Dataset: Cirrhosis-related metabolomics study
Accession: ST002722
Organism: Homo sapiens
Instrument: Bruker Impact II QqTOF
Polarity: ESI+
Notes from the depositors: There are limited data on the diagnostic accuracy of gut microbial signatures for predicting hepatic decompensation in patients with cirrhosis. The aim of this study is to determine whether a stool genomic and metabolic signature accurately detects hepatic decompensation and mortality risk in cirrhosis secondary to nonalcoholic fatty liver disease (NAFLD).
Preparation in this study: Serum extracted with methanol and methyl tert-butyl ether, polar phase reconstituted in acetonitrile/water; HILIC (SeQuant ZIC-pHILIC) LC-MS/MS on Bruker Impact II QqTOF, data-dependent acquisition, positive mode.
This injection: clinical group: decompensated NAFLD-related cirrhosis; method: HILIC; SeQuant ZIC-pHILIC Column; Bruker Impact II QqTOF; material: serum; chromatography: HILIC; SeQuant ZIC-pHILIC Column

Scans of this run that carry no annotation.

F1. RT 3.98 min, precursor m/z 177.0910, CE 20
124.0504, 100 | 177.0920, 73

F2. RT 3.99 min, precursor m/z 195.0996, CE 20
124.0515, 57 | 181.0715, 100

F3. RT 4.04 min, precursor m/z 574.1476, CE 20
181.0724, 100 | 182.0746, 8

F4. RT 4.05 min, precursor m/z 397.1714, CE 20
181.0721, 100 | 182.0757, 7

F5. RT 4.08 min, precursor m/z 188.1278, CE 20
97.1010, 94 | 170.1190, 100

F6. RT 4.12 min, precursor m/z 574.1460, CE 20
181.0720, 100 | 182.0749, 8 | 361.1367, 1

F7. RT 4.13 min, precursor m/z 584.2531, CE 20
133.0528, 8 | 181.0719, 7 | 286.1312, 25 | 287.1354, 4 | 295.1078, 2 | 297.1202, 2 | 299.1395, 100 | 300.1426, 20 | 581.2419, 4 | 582.2487, 17

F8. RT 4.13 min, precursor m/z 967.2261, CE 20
89.0605, 9 | 181.0718, 100 | 182.0764, 10 | 361.1359, 35 | 574.1456, 82 | 575.1485, 22 | 576.1385, 10

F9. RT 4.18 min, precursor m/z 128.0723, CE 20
70.0653, 75 | 100.0762, 100

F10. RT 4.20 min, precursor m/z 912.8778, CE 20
89.0600, 100 | 101.0965, 45 | 103.0757, 73 | 133.0862, 49 | 177.1138, 36 | 432.3146, 40 | 450.3216, 88 | 467.3442, 36 | 899.6380, 43

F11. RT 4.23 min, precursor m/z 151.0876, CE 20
93.0702, 100

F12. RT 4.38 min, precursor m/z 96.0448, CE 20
79.0418, 100 | 96.0448, 81

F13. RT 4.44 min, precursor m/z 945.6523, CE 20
496.3419, 100 | 497.3448, 30 | 498.3482, 6

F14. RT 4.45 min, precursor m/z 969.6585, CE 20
496.3407, 23 | 497.3419, 6 | 520.3418, 100 | 521.3424, 35 | 522.3573, 52 | 523.3624, 14 | 524.3715, 54 | 525.3765, 8

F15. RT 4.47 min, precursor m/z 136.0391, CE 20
134.0605, 100

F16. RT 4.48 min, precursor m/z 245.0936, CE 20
134.0608, 39 | 181.0970, 100

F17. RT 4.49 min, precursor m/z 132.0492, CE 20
86.0975, 100

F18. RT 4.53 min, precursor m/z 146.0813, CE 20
84.0806, 100

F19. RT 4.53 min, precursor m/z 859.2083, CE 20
89.0601, 100 | 103.0757, 66 | 133.0866, 63 | 147.1018, 60 | 177.1126, 38 | 496.3397, 33

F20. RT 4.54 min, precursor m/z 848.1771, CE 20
87.0805, 43 | 89.0604, 100 | 103.0760, 63 | 133.0854, 94 | 147.1015, 49 | 159.1372, 39 | 177.1111, 46 | 191.1280, 34 | 575.5021, 46

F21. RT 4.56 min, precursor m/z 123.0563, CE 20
80.0497, 92 | 123.0551, 100

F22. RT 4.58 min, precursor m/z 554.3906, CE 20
184.0718, 28 | 496.3419, 100 | 497.3433, 29

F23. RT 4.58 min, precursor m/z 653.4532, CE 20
89.0599, 100 | 103.0759, 48 | 133.0853, 33

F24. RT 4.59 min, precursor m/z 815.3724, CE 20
89.0600, 100 | 101.0608, 34 | 103.0759, 48 | 133.0861, 70 | 147.1017, 60 | 177.1123, 41 | 191.1281, 53 | 496.3441, 29

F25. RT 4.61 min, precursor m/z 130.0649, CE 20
130.0653, 100

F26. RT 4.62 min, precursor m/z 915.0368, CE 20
89.0592, 92 | 496.3437, 100 | 497.3442, 55

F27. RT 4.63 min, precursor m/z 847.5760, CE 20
87.0450, 30 | 89.0601, 100 | 103.0760, 35 | 133.0855, 72 | 147.1021, 31 | 177.1135, 41 | 191.1274, 31 | 575.5045, 47

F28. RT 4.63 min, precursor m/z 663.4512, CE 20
89.0599, 100 | 103.0757, 68 | 133.0859, 62 | 147.1024, 47 | 177.1144, 38

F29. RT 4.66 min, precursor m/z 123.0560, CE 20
80.0493, 77 | 123.0557, 100

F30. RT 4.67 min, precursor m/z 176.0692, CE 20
130.0655, 100
